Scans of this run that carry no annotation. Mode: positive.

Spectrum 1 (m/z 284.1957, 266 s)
146.054 | 17% / 156.081 | 10% / 158.056 | 15% / 159.067 | 67% / 162.056 | 14% / 168.082 | 11% / 172.075 | 55% / 174.066 | 11% / 175.061 | 38% / 176.065 | 9% / 183.060 | 14% / 184.073 | 18% / 185.079 | 12% / 186.055 | 34% / 188.065 | 38% / 198.089 | 34% / 200.064 | 20% / 284.199 | 100%

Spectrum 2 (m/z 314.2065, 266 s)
125.105 | 12% / 146.058 | 18% / 147.069 | 23% / 158.058 | 19% / 159.064 | 19% / 160.068 | 16% / 162.058 | 20% / 172.079 | 49% / 174.058 | 15% / 174.122 | 14% / 175.055 | 13% / 184.078 | 13% / 185.081 | 28% / 186.082 | 13% / 188.063 | 13% / 198.088 | 13% / 202.115 | 23% / 314.207 | 100%

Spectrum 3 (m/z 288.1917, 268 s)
146.060 | 3% / 147.067 | 4% / 158.060 | 2% / 159.066 | 22% / 160.070 | 4% / 162.056 | 6% / 172.074 | 8% / 173.081 | 2% / 174.056 | 2% / 175.063 | 11% / 176.065 | 3% / 186.084 | 4% / 188.071 | 3% / 202.082 | 2% / 214.116 | 2% / 270.184 | 2% / 286.188 | 7% / 288.195 | 100%

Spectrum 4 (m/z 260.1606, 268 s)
93.063 | 3% / 98.004 | 4% / 146.061 | 7% / 147.070 | 17% / 148.071 | 3% / 154.061 | 4% / 158.058 | 2% / 159.061 | 2% / 174.060 | 3% / 175.060 | 56% / 176.060 | 9% / 185.072 | 2% / 186.051 | 11% / 188.067 | 20% / 196.071 | 3% / 201.065 | 3% / 258.165 | 2% / 260.162 | 100%

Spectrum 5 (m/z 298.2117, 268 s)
141.101 | 3% / 145.050 | 3% / 158.058 | 5% / 159.066 | 60% / 160.075 | 11% / 161.078 | 3% / 170.058 | 4% / 172.073 | 40% / 173.082 | 11% / 175.062 | 3% / 184.077 | 3% / 186.091 | 9% / 198.093 | 5% / 206.781 | 3% / 216.096 | 5% / 268.165 | 4% / 296.200 | 12% / 298.215 | 100%

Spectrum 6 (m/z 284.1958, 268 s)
146.062 | 12% / 158.061 | 13% / 159.066 | 100% / 160.076 | 24% / 172.074 | 53% / 173.081 | 16% / 174.053 | 8% / 175.058 | 17% / 177.067 | 9% / 183.068 | 16% / 184.074 | 20% / 185.072 | 10% / 186.081 | 17% / 187.092 | 12% / 188.072 | 25% / 198.089 | 41% / 199.099 | 17% / 228.100 | 9%

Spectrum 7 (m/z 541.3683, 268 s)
185.082 | 3% / 270.185 | 100% / 271.186 | 14% / 272.200 | 85% / 273.202 | 9%

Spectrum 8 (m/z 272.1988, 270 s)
130.065 | 1% / 146.059 | 1% / 158.060 | 1% / 159.068 | 38% / 160.071 | 4% / 168.079 | 1% / 172.075 | 19% / 173.080 | 5% / 175.062 | 1% / 184.075 | 13% / 185.081 | 7% / 186.089 | 4% / 198.090 | 1% / 270.185 | 13% / 272.202 | 100%

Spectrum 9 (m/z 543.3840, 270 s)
242.078 | 2% / 264.099 | 1% / 270.184 | 37% / 270.774 | 1% / 271.189 | 8% / 272.201 | 100% / 273.203 | 23% / 274.203 | 4% / 275.077 | 1% / 280.293 | 1%

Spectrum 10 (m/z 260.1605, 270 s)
146.060 | 10% / 147.067 | 9% / 148.070 | 4% / 163.058 | 2% / 174.055 | 3% / 175.061 | 30% / 176.065 | 4% / 177.053 | 2% / 185.949 | 2% / 186.050 | 6% / 187.055 | 5% / 188.071 | 7% / 189.074 | 4% / 202.084 | 2% / 203.088 | 3% / 241.087 | 2% / 258.155 | 5% / 260.163 | 100%

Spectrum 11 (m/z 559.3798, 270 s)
159.067 | 5% / 162.056 | 3% / 185.081 | 2% / 186.088 | 3% / 242.922 | 2% / 270.186 | 34% / 271.187 | 7% / 272.200 | 100% / 273.202 | 18% / 274.206 | 2% / 285.202 | 2% / 286.209 | 2% / 288.196 | 81% / 289.194 | 13% / 298.218 | 2% / 299.203 | 2% / 310.174 | 2% / 312.987 | 2%

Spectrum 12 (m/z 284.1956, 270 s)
130.066 | 8% / 146.056 | 25% / 147.066 | 17% / 159.067 | 100% / 160.075 | 18% / 162.054 | 19% / 172.072 | 31% / 174.057 | 16% / 175.061 | 62% / 184.073 | 31% / 185.086 | 13% / 186.060 | 54% / 189.074 | 12% / 199.059 | 11% / 202.091 | 8% / 224.116 | 9% / 244.125 | 8% / 284.197 | 92%

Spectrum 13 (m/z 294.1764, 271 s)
159.067 | 100% / 160.063 | 39% / 163.050 | 18% / 172.077 | 39% / 176.071 | 14% / 182.058 | 12% / 183.060 | 30% / 184.079 | 27% / 185.081 | 49% / 186.088 | 11% / 198.093 | 49% / 210.085 | 12% / 211.103 | 12% / 224.111 | 13% / 227.132 | 15% / 231.941 | 12% / 291.197 | 14% / 292.213 | 24%

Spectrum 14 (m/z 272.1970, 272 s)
130.063 | 1% / 147.068 | 2% / 158.055 | 1% / 159.067 | 32% / 160.069 | 6% / 168.080 | 2% / 172.074 | 16% / 173.080 | 6% / 175.062 | 4% / 184.074 | 15% / 185.079 | 9% / 186.086 | 6% / 187.094 | 1% / 188.070 | 1% / 198.090 | 2% / 214.121 | 1% / 270.186 | 22% / 272.200 | 100%

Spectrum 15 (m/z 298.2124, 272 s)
158.061 | 2% / 159.066 | 37% / 160.070 | 7% / 161.070 | 1% / 168.077 | 1% / 172.074 | 53% / 173.081 | 12% / 177.036 | 2% / 184.075 | 5% / 186.093 | 3% / 198.088 | 4% / 199.095 | 1% / 200.101 | 1% / 210.091 | 3% / 214.121 | 1% / 242.153 | 1% / 296.200 | 8% / 298.216 | 100%

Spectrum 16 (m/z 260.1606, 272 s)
93.051 | 1% / 117.055 | 1% / 146.057 | 5% / 147.066 | 2% / 155.085 | 2% / 175.061 | 39% / 176.069 | 6% / 184.077 | 2% / 186.053 | 4% / 188.069 | 15% / 198.094 | 2% / 200.069 | 3% / 201.065 | 2% / 202.088 | 2% / 225.081 | 1% / 236.086 | 1% / 258.148 | 5% / 260.164 | 100%

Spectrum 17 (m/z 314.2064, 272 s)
158.063 | 34% / 159.067 | 100% / 160.073 | 47% / 172.073 | 90% / 173.083 | 29% / 174.050 | 19% / 175.063 | 28% / 176.066 | 35% / 184.074 | 90% / 185.083 | 26% / 186.079 | 35% / 188.066 | 73% / 196.073 | 37% / 198.086 | 21% / 200.099 | 20% / 212.108 | 28% / 216.103 | 18% / 242.148 | 20%

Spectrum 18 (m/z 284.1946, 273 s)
131.846 | 10% / 134.058 | 9% / 146.061 | 19% / 147.067 | 36% / 159.068 | 61% / 172.072 | 9% / 174.049 | 20% / 175.063 | 70% / 176.056 | 10% / 184.078 | 32% / 185.078 | 30% / 186.054 | 78% / 187.076 | 12% / 188.071 | 19% / 200.066 | 18% / 201.074 | 10% / 229.125 | 9% / 284.196 | 100%

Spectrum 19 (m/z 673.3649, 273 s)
138.126 | 20% / 171.992 | 15% / 187.055 | 28% / 211.131 | 40% / 252.260 | 20% / 260.157 | 17% / 295.137 | 26% / 315.102 | 64% / 316.105 | 14% / 357.187 | 15% / 359.323 | 15% / 365.134 | 18% / 381.256 | 100% / 382.260 | 17% / 479.269 | 17% / 503.243 | 40% / 527.317 | 39% / 569.345 | 14%

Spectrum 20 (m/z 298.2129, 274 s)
158.058 | 3% / 159.067 | 49% / 160.071 | 6% / 172.074 | 49% / 173.081 | 10% / 174.085 | 2% / 177.044 | 2% / 183.064 | 2% / 184.073 | 5% / 186.090 | 3% / 196.076 | 2% / 197.081 | 2% / 198.090 | 4% / 199.097 | 2% / 210.089 | 3% / 211.096 | 2% / 296.198 | 9% / 298.216 | 100%

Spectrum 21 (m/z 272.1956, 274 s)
146.061 | 2% / 147.067 | 5% / 158.061 | 3% / 159.066 | 27% / 160.066 | 4% / 168.076 | 5% / 172.074 | 31% / 175.061 | 10% / 176.069 | 4% / 184.073 | 25% / 185.082 | 13% / 186.064 | 5% / 187.085 | 2% / 188.066 | 5% / 198.088 | 3% / 270.186 | 21% / 270.317 | 3% / 272.199 | 100%

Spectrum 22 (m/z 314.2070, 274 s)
146.064 | 14% / 158.059 | 43% / 159.066 | 100% / 160.073 | 25% / 162.053 | 20% / 172.075 | 64% / 174.054 | 32% / 175.062 | 30% / 183.063 | 16% / 184.074 | 29% / 186.089 | 17% / 188.070 | 23% / 198.091 | 34% / 212.104 | 16% / 216.098 | 20% / 240.138 | 12% / 296.204 | 20% / 296.338 | 28%

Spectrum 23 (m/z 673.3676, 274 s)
170.050 | 8% / 207.020 | 8% / 211.131 | 21% / 229.067 | 13% / 267.028 | 8% / 295.159 | 10% / 315.104 | 31% / 333.123 | 8% / 358.187 | 8% / 381.254 | 71% / 382.265 | 25% / 409.294 | 12% / 411.295 | 8% / 437.143 | 8% / 503.251 | 16% / 527.315 | 11% / 544.286 | 8% / 673.371 | 100%

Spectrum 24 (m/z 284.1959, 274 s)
118.063 | 7% / 132.040 | 8% / 133.042 | 8% / 146.054 | 24% / 147.063 | 7% / 159.066 | 23% / 170.052 | 7% / 172.077 | 22% / 173.072 | 7% / 174.059 | 17% / 175.062 | 85% / 184.078 | 35% / 185.079 | 16% / 186.053 | 100% / 188.071 | 14% / 198.092 | 14% / 200.072 | 9% / 201.078 | 7%

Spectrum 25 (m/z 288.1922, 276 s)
118.063 | 1% / 146.059 | 5% / 147.065 | 6% / 159.066 | 3% / 161.043 | 1% / 172.075 | 2% / 174.053 | 2% / 175.062 | 30% / 176.068 | 4% / 177.067 | 1% / 186.055 | 8% / 187.061 | 1% / 188.068 | 16% / 189.072 | 2% / 200.074 | 1% / 202.084 | 2% / 286.186 | 13% / 288.197 | 100%

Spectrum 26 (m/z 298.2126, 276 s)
158.060 | 4% / 159.067 | 42% / 160.073 | 4% / 172.074 | 46% / 173.081 | 7% / 176.070 | 2% / 177.039 | 2% / 183.068 | 2% / 184.073 | 6% / 185.078 | 3% / 186.094 | 2% / 198.091 | 4% / 199.096 | 2% / 200.106 | 1% / 205.071 | 1% / 210.089 | 4% / 296.200 | 11% / 298.217 | 100%

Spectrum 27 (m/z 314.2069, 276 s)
158.057 | 16% / 159.066 | 37% / 160.074 | 13% / 162.052 | 9% / 172.074 | 26% / 175.062 | 8% / 183.063 | 6% / 184.074 | 12% / 185.086 | 8% / 186.092 | 9% / 188.069 | 13% / 198.087 | 7% / 212.104 | 6% / 216.103 | 15% / 296.195 | 8% / 296.325 | 10% / 297.330 | 6% / 314.210 | 100%

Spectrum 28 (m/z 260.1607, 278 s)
133.049 | 3% / 137.056 | 2% / 146.058 | 13% / 147.065 | 10% / 148.071 | 3% / 154.037 | 3% / 174.046 | 2% / 175.062 | 43% / 176.060 | 2% / 177.070 | 2% / 186.053 | 8% / 186.149 | 3% / 188.069 | 9% / 189.074 | 3% / 202.089 | 2% / 237.154 | 3% / 258.153 | 4% / 260.164 | 100%

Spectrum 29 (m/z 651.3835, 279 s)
85.026 | 12% / 85.065 | 14% / 99.048 | 10% / 127.038 | 10% / 135.114 | 27% / 136.125 | 12% / 153.126 | 100% / 154.130 | 13% / 171.062 | 14% / 171.136 | 60% / 172.143 | 15% / 221.072 | 14% / 239.096 | 10% / 257.105 | 14% / 293.128 | 17% / 302.110 | 12% / 333.068 | 12% / 379.176 | 11%

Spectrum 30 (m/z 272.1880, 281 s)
80.010 | 19% / 118.070 | 18% / 147.065 | 28% / 159.069 | 100% / 160.068 | 20% / 172.073 | 68% / 173.076 | 21% / 174.065 | 15% / 175.061 | 26% / 184.073 | 45% / 185.084 | 64% / 186.058 | 60% / 188.067 | 21% / 190.136 | 22% / 198.084 | 17% / 202.079 | 15% / 212.141 | 20% / 270.183 | 97%

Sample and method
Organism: Pseudomonas aeruginosa
Mass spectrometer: microTOF LC
Preparation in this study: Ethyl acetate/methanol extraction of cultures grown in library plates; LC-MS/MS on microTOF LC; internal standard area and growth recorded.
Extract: ethyl acetate/methanol
Strain: PA14
Genotype: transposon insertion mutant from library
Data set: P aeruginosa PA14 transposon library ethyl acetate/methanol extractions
